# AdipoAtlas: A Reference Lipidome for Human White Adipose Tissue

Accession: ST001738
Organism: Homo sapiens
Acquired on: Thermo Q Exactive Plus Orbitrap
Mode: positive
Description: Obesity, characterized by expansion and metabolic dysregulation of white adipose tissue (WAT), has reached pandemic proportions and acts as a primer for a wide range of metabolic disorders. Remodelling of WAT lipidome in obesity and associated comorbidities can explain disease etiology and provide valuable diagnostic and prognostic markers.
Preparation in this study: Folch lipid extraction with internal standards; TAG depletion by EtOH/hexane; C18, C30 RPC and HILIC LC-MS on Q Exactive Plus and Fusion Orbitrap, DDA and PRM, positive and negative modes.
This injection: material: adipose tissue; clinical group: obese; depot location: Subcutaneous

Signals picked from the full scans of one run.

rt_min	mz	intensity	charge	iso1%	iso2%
25.22	141.000	8.2e6	-	-	-
25.22	214.085	2.5e6	-	-	-
25.22	103.956	2.4e6	-	-	-
25.24	100.076	4.5e6	-	-	-
25.28	214.095	2.1e6	-	-	-
25.34	146.980	4.6e6	-	-	-
25.34	860.806	3.2e6	1	69	23
25.35	158.027	2.6e7	-	-	-
25.35	144.982	1.0e7	-	-	-
25.36	103.956	2.5e6	-	-	-
25.37	214.084	2.5e6	-	-	-
25.38	159.011	2.2e6	-	-	-
25.40	158.027	2.8e7	-	-	-
25.40	141.000	9.0e6	-	-	-
25.40	100.076	4.4e6	-	-	-
25.41	149.023	2.8e6	-	-	-
25.41	214.095	2.1e6	-	-	-
25.41	215.089	2.6e6	-	-	-
25.41	937.762	2.3e6	1	73	25
25.43	146.980	4.8e6	-	-	-
25.44	921.787	4.3e6	1	67	-
25.45	214.084	2.3e6	-	-	-
25.47	216.085	1.6e7	-	-	-
25.47	103.131	9.5e6	-	-	-
25.52	980.863	4.8e6	1	72	25
25.52	214.095	2.0e6	-	-	-
25.53	141.000	8.1e6	-	-	-
25.53	103.956	2.4e6	-	-	-
25.53	214.084	2.2e6	-	-	-
25.54	100.076	4.7e6	-	-	-
25.56	149.023	2.5e6	-	-	-
25.59	141.000	8.2e6	-	-	-
25.59	852.801	2.8e6	1	69	23
25.60	954.848	2.6e7	1	65	23
25.60	976.781	3.0e6	-	-	-
25.62	975.777	4.3e6	-	-	-
25.62	214.084	2.5e6	-	-	-
25.63	959.803	7.4e6	1	66	-
25.65	146.980	4.6e6	-	-	-
25.66	141.000	8.1e6	-	-	-
25.69	158.027	2.9e7	-	-	-
25.69	141.000	8.7e6	-	-	-
25.69	103.956	2.9e6	-	-	-
25.70	149.023	3.0e6	-	-	-
25.71	199.189	2.2e6	1	7	-
25.76	158.027	2.8e7	-	-	-
25.76	103.956	2.9e6	-	-	-
25.79	159.011	2.4e6	-	-	-
25.79	198.185	1.6e7	-	-	-
25.79	214.085	2.7e6	-	-	-
25.79	212.074	2.3e6	-	-	-
25.80	226.951	3.1e6	-	-	-
25.83	146.980	5.4e6	-	-	-
25.84	158.027	2.8e7	-	-	-
25.84	144.982	1.1e7	-	-	-
25.84	236.071	2.6e6	-	-	-
25.86	141.000	8.7e6	-	-	-
25.86	214.085	2.4e6	-	-	-
25.87	214.085	2.0e6	-	-	-
25.91	103.956	2.8e6	1	4	-
25.92	100.076	4.6e6	-	-	-
25.97	100.076	4.2e6	-	-	-
25.99	100.535	4.9e6	-	-	-
25.99	103.132	7.3e6	-	-	-
26.01	857.757	2.2e6	-	-	-
26.02	100.076	4.2e6	-	-	-
26.03	158.027	2.2e7	-	-	-
26.03	144.982	7.9e6	-	-	-
26.04	141.000	7.6e6	-	-	-
26.05	100.076	3.9e6	-	-	-
26.05	103.425	2.3e6	3	13	-
26.05	103.538	4.7e6	-	-	-
26.08	216.085	1.2e7	-	-	-
26.09	103.537	6.5e6	-	-	-
26.10	852.801	8.6e7	1	60	18
26.11	899.746	3.0e6	1	64	27
26.11	158.027	1.9e7	-	-	-
26.12	932.854	5.0e7	-	-	-
26.12	103.649	2.1e6	-	-	-
26.13	904.879	2.9e6	-	-	-
26.13	878.861	2.7e6	1	73	28
26.14	884.776	6.5e6	1	33	-
26.15	103.426	1.0e7	-	-	-
26.15	103.538	6.9e6	-	-	-
26.15	100.759	5.3e6	-	-	-
26.15	103.537	2.5e6	-	-	-
26.16	103.425	4.2e6	3	12	-
26.16	577.519	3.3e6	1	43	-
26.17	933.857	1.3e7	1	19	-
26.17	883.772	1.0e7	-	-	-
26.18	100.647	2.1e7	-	-	-
26.18	158.027	1.8e7	-	-	-
26.18	100.646	8.3e6	-	-	-
26.19	100.536	3.5e7	-	-	-
26.19	100.535	1.5e7	-	-	-
26.19	904.878	3.8e6	-	-	-
26.20	579.535	2.4e6	1	46	-
26.21	882.830	4.0e6	-	-	-
26.22	158.027	1.9e7	-	-	-
26.22	141.000	6.1e6	-	-	-
